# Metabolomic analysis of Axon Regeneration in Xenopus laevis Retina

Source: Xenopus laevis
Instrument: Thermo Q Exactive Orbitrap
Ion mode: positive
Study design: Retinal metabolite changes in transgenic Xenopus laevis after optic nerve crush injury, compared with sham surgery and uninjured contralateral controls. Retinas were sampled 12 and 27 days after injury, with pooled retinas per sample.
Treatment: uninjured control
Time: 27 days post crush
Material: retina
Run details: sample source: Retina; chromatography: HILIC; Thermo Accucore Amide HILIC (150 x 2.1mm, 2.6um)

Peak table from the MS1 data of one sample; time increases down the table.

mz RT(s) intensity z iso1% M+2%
108.081 827 1.7e5 - - -
326.378 827 1.7e5 - - -
87.092 827 1.7e5 - - -
122.097 827 1.7e5 - - -
81.988 827 1.7e5 - - -
155.154 827 1.7e5 - - -
350.166 827 1.6e5 - - -
270.315 827 1.6e5 - - -
136.112 827 1.6e5 - - -
108.058 827 1.6e5 - - -
106.065 827 1.6e5 - - -
116.144 827 1.6e5 - - -
242.284 827 1.6e5 - - -
409.183 827 1.5e5 - - -
184.985 827 1.5e5 - - -
374.341 827 1.5e5 - - -
453.209 827 1.5e5 - - -
328.232 827 1.4e5 - - -
393.209 827 1.4e5 - - -
158.154 827 1.4e5 - - -
509.287 827 1.4e5 - - -
118.086 827 1.4e5 - - -
449.287 827 1.4e5 - - -
314.305 827 1.4e5 - - -
272.294 827 1.4e5 - - -
425.287 827 1.4e5 - - -
365.157 827 1.4e5 - - -
120.081 827 1.4e5 - - -
328.320 827 1.4e5 - - -
188.164 827 1.3e5 - - -
752.515 827 1.3e5 - - -
278.232 827 1.3e5 - - -
437.235 827 1.3e5 - - -
233.201 827 1.2e5 - - -
84.064 827 1.2e5 - - -
128.143 827 1.2e5 - - -
391.193 827 1.2e5 - - -
183.162 827 1.2e5 - - -
172.169 827 1.2e5 - - -
796.541 827 1.2e5 - - -
294.279 827 1.2e5 - - -
178.122 827 1.2e5 - - -
186.185 827 1.2e5 - - -
90.092 827 1.2e5 - - -
117.102 827 1.2e5 - - -
669.417 827 1.2e5 - - -
354.284 827 1.2e5 - - -
121.016 827 1.1e5 - - -
87.092 831 6.8e5 - - -
115.123 831 3.2e5 - - -
121.016 831 1.2e5 - - -
102.128 834 1.0e6 1 5 -
79.990 834 7.1e5 - - -
87.100 834 3.4e5 - - -
261.130 834 2.1e5 - - -
103.095 834 2.0e5 - - -
620.435 834 2.0e5 - - -
100.112 834 2.0e5 - - -
305.156 834 1.9e5 - - -
95.061 834 1.8e5 - - -
81.045 834 1.7e5 - - -
641.365 834 1.6e5 1 34 -
255.156 834 1.4e5 - - -
226.951 834 1.4e5 - - -
123.079 834 1.4e5 - - -
205.191 834 1.4e5 - - -
302.284 834 1.2e5 - - -
113.107 835 1.5e6 1 7 -
146.117 835 1.3e6 1 9 -
282.315 835 1.3e6 1 20 6
304.299 835 1.2e6 1 23 2
256.299 835 1.2e6 1 16 -
324.150 835 1.1e6 1 22 -
167.154 835 9.6e5 1 10 -
132.102 835 8.5e5 1 7 6
300.325 835 7.7e5 1 17 -
273.167 835 7.5e5 - - -
353.145 835 7.2e5 1 28 -
263.088 835 6.9e5 1 17 5
125.107 835 5.3e5 - - -
203.175 835 5.1e5 - - -
118.123 835 4.7e5 - - -
217.104 835 4.4e5 - - -
360.362 835 4.4e5 - - -
155.144 835 4.3e5 - - -
240.180 835 3.6e5 - - -
196.206 835 3.6e5 1 14 -
296.242 835 3.4e5 - - -
277.113 835 3.4e5 - - -
215.125 835 3.4e5 - - -
130.159 835 3.3e5 - - -
111.092 835 3.2e5 - - -
153.138 835 3.0e5 - - -
296.294 835 3.0e5 - - -
116.107 835 3.0e5 - - -
139.123 835 2.9e5 - - -
313.198 835 2.9e5 1 20 -
193.133 835 2.8e5 - - -
576.409 835 2.6e5 - - -
182.190 835 2.6e5 - - -
119.118 835 2.5e5 - - -
331.208 835 2.4e5 - - -
346.310 835 2.4e5 - - -
532.383 835 2.1e5 - - -
337.146 835 2.0e5 - - -
312.289 835 1.9e5 - - -
336.274 835 1.8e5 - - -
250.201 835 1.8e5 - - -
597.339 835 1.8e5 1 37 -
318.278 835 1.7e5 - - -
270.279 835 1.7e5 - - -
141.138 835 1.7e5 - - -
160.133 835 1.7e5 - - -
308.242 835 1.6e5 - - -
118.086 835 1.6e5 - - -
342.336 835 1.5e5 1 31 -
664.461 835 1.4e5 - - -
371.091 835 1.4e5 - - -
150.127 835 1.4e5 - - -
318.291 835 1.4e5 - - -
330.315 835 1.4e5 - - -
553.312 835 1.4e5 - - -
268.211 835 1.3e5 - - -
251.185 835 1.3e5 - - -
254.284 835 1.3e5 - - -
300.201 835 1.2e5 - - -
685.391 835 1.2e5 - - -
114.128 835 1.2e5 - - -
708.488 835 1.2e5 - - -
493.312 835 1.2e5 - - -
88.112 838 1.1e6 - - -
104.107 839 1.3e6 - - -
79.990 841 4.5e5 - - -
75.100 841 3.4e5 - - -
95.061 841 1.6e5 - - -
105.043 846 7.8e5 - - -
83.061 846 4.0e5 - - -
102.128 846 1.8e5 - - -
79.990 846 1.5e5 - - -
273.166 846 1.3e5 - - -
86.097 850 1.3e6 - - -
102.092 850 6.7e5 - - -
144.982 850 5.1e5 - - -
88.112 850 3.5e5 - - -
146.980 850 2.3e5 1 7 -
83.061 852 1.6e5 - - -
352.181 853 1.2e6 1 24 4
279.093 853 9.8e5 1 20 -
113.107 853 8.0e5 1 7 -
105.111 853 7.3e5 1 7 -
332.330 853 6.8e5 1 22 3
324.150 853 6.3e5 1 13 -
298.310 853 6.0e5 1 26 -
304.299 853 5.6e5 1 15 -
282.315 853 4.6e5 1 21 6
256.299 853 4.5e5 1 12 -
79.990 853 4.5e5 - - -
167.154 853 3.5e5 - - -
146.117 853 3.4e5 1 9 -
102.128 853 3.4e5 1 4 7
353.144 853 3.1e5 1 15 -
273.166 853 3.0e5 1 11 -
263.088 853 2.9e5 1 16 -
300.325 853 2.8e5 1 14 -
132.102 853 2.4e5 - - -
111.092 853 2.4e5 - - -
360.361 853 2.3e5 1 20 -
203.175 853 2.1e5 - - -
75.100 853 1.8e5 - - -
87.100 853 1.8e5 - - -
125.107 853 1.8e5 1 15 -
118.123 853 1.8e5 - - -
277.113 853 1.7e5 - - -
155.144 853 1.5e5 - - -
313.198 853 1.3e5 - - -
337.145 853 1.2e5 - - -
296.294 853 1.2e5 - - -
217.104 853 1.2e5 1 22 -
331.208 853 1.2e5 - - -
119.118 853 1.2e5 - - -
144.982 858 6.1e5 - - -
146.980 858 2.9e5 - - -
324.150 860 1.6e6 1 22 -
256.299 860 1.6e6 1 18 -
102.128 860 1.6e6 - - -
167.154 860 1.5e6 - - -
273.167 860 1.4e6 - - -
263.088 860 1.3e6 1 23 -
353.145 860 1.2e6 1 30 -
111.092 860 1.2e6 - - -
87.100 860 1.2e6 - - -
300.325 860 1.0e6 - - -
132.102 860 1.0e6 - - -
125.107 860 7.8e5 - - -
277.113 860 7.7e5 - - -
217.104 860 7.2e5 - - -
360.362 860 7.0e5 1 29 -
203.175 860 6.4e5 - - -
95.061 860 6.0e5 - - -
118.123 860 6.0e5 - - -
331.208 860 5.2e5 - - -
296.294 860 5.1e5 - - -
313.198 860 4.9e5 - - -
305.156 860 4.6e5 - - -
130.159 860 4.3e5 1 3 -
100.112 860 3.9e5 - - -
139.123 860 3.9e5 - - -
196.206 860 3.9e5 - - -
261.130 860 3.9e5 - - -
620.435 860 3.8e5 1 29 -
153.138 860 3.8e5 - - -
576.409 860 3.5e5 - - -
532.383 860 3.4e5 - - -
116.107 860 3.3e5 - - -
87.092 860 3.1e5 - - -
296.243 860 3.1e5 - - -
182.190 860 3.0e5 1 6 -
371.091 860 3.0e5 - - -
337.146 860 3.0e5 - - -
97.076 860 2.9e5 - - -
553.312 860 2.9e5 - - -
342.336 860 2.8e5 - - -
240.180 860 2.8e5 - - -
215.125 860 2.7e5 - - -
312.289 860 2.7e5 - - -
708.488 860 2.5e5 - - -
114.128 860 2.5e5 - - -
664.462 860 2.4e5 - - -
141.138 860 2.4e5 - - -
119.118 860 2.4e5 - - -
193.133 860 2.4e5 - - -
318.278 860 2.3e5 - - -
336.274 860 2.2e5 - - -
255.156 860 2.2e5 - - -
488.357 860 2.1e5 - - -
270.279 860 2.1e5 - - -
94.065 860 2.0e5 - - -
74.072 860 1.9e5 - - -
101.108 860 1.9e5 - - -
308.242 860 1.8e5 - - -
495.089 860 1.8e5 - - -
280.299 860 1.8e5 - - -
108.081 860 1.7e5 - - -
104.104 860 1.6e5 - - -
212.149 860 1.5e5 - - -
150.128 860 1.5e5 - - -
409.182 860 1.5e5 - - -
158.964 860 1.3e5 - - -
202.180 860 1.3e5 - - -
511.084 860 1.3e5 - - -
81.988 860 1.3e5 - - -
118.086 860 1.3e5 - - -
250.201 860 1.2e5 - - -
86.097 863 1.1e6 - - -
217.104 864 1.6e6 1 8 -
155.144 864 1.5e6 - - -
296.294 864 1.4e6 1 20 -
103.095 864 1.2e6 - - -
153.138 864 1.2e6 - - -
139.123 864 1.1e6 1 9 -
116.107 864 1.1e6 - - -
130.159 864 1.0e6 1 12 -
346.310 864 1.0e6 1 25 -
95.061 864 1.0e6 - - -
331.208 864 9.9e5 1 15 -
196.206 864 9.6e5 1 11 -
313.198 864 9.5e5 1 17 -
576.410 864 9.2e5 1 26 -
193.133 864 9.2e5 1 10 -
261.130 864 9.1e5 - - -
119.118 864 8.9e5 - - -
305.156 864 8.6e5 - - -
100.112 864 8.4e5 - - -
141.138 864 8.1e5 - - -
597.339 864 7.8e5 1 31 -
87.092 864 7.6e5 - - -
664.462 864 7.5e5 1 28 -
312.289 864 7.4e5 - - -
160.133 864 7.2e5 - - -
620.436 864 7.1e5 1 33 -
240.180 864 7.1e5 - - -
337.146 864 7.0e5 1 15 -
641.365 864 7.0e5 1 28 -
182.190 864 6.8e5 - - -
342.336 864 6.8e5 1 29 -
371.092 864 6.7e5 1 28 -
215.125 864 6.6e5 1 17 -
553.313 864 6.5e5 1 32 -
270.279 864 6.4e5 - - -
150.128 864 6.4e5 - - -
296.243 864 6.3e5 - - -
493.313 864 6.2e5 - - -
127.123 864 6.1e5 - - -
226.951 864 6.1e5 - - -
318.279 864 5.9e5 - - -
532.383 864 5.7e5 1 41 -
114.128 864 5.7e5 - - -
344.227 864 5.6e5 - - -
81.045 864 5.5e5 - - -
336.274 864 5.5e5 - - -
97.076 864 5.5e5 - - -
308.243 864 5.4e5 - - -
330.315 864 5.2e5 - - -
123.079 864 5.2e5 - - -
205.191 864 5.2e5 - - -
254.284 864 5.1e5 - - -
118.086 864 5.1e5 - - -
280.299 864 5.0e5 1 28 -
387.086 864 5.0e5 1 29 -
228.268 864 4.9e5 - - -
108.081 864 4.8e5 - - -
729.417 864 4.7e5 1 22 -
94.066 864 4.7e5 - - -
255.156 864 4.7e5 - - -
488.357 864 4.6e5 1 18 -
537.339 864 4.6e5 1 33 -
708.488 864 4.6e5 1 35 -
685.391 864 4.6e5 1 35 -
122.096 864 4.4e5 - - -
318.292 864 4.4e5 1 29 51
393.209 864 4.3e5 - - -
101.108 864 4.2e5 - - -
495.090 864 4.1e5 1 34 -
348.325 864 4.1e5 - - -
268.211 864 4.1e5 - - -
136.112 864 4.0e5 - - -
302.283 864 4.0e5 - - -
183.162 864 4.0e5 - - -
365.156 864 3.9e5 - - -
222.170 864 3.9e5 - - -
409.183 864 3.8e5 - - -
349.183 864 3.8e5 1 24 -
389.177 864 3.7e5 - - -
405.053 864 3.7e5 - - -
509.287 864 3.7e5 - - -
81.988 864 3.6e5 - - -
581.365 864 3.6e5 - - -
272.294 864 3.6e5 - - -
314.305 864 3.5e5 - - -
106.065 864 3.5e5 - - -
116.144 864 3.5e5 - - -
193.181 864 3.4e5 - - -
188.164 864 3.4e5 - - -
388.253 864 3.4e5 - - -
250.201 864 3.2e5 - - -
479.095 864 3.2e5 - - -
326.377 864 3.2e5 - - -
391.193 864 3.1e5 - - -
328.232 864 3.1e5 - - -
158.154 864 3.0e5 - - -
449.287 864 3.0e5 - - -
202.180 864 2.9e5 - - -
144.138 864 2.9e5 - - -
321.130 864 2.9e5 - - -
277.105 864 2.8e5 - - -
121.016 864 2.7e5 - - -
354.284 864 2.7e5 - - -
669.417 864 2.7e5 - - -
71.074 864 2.6e5 - - -
752.514 864 2.6e5 1 44 -
212.149 864 2.6e5 - - -
251.185 864 2.5e5 - - -
444.331 864 2.5e5 - - -
380.213 864 2.4e5 - - -
233.078 864 2.4e5 - - -
155.154 864 2.4e5 - - -
511.085 864 2.4e5 - - -
183.149 864 2.4e5 - - -
368.352 864 2.4e5 - - -
172.169 864 2.4e5 - - -
108.058 864 2.4e5 - - -
226.012 864 2.4e5 - - -
129.139 864 2.4e5 - - -
374.341 864 2.4e5 - - -
233.201 864 2.3e5 - - -
432.280 864 2.3e5 - - -
328.320 864 2.3e5 - - -
322.135 864 2.3e5 - - -
169.170 864 2.3e5 - - -
117.102 864 2.3e5 - - -
342.101 864 2.3e5 - - -
75.094 864 2.3e5 - - -
115.123 864 2.2e5 - - -
120.081 864 2.2e5 - - -
270.315 864 2.2e5 - - -
124.076 864 2.2e5 - - -
173.078 864 2.2e5 - - -
195.123 864 2.2e5 - - -
625.391 864 2.2e5 1 50 -
453.209 864 2.2e5 - - -
497.235 864 2.1e5 - - -
773.443 864 2.1e5 1 32 -
178.122 864 2.1e5 - - -
174.149 864 2.1e5 - - -
90.092 864 2.1e5 - - -
368.424 864 2.1e5 - - -
476.305 864 2.0e5 - - -
425.286 864 2.0e5 - - -
214.216 864 2.0e5 - - -
472.363 864 2.0e5 - - -
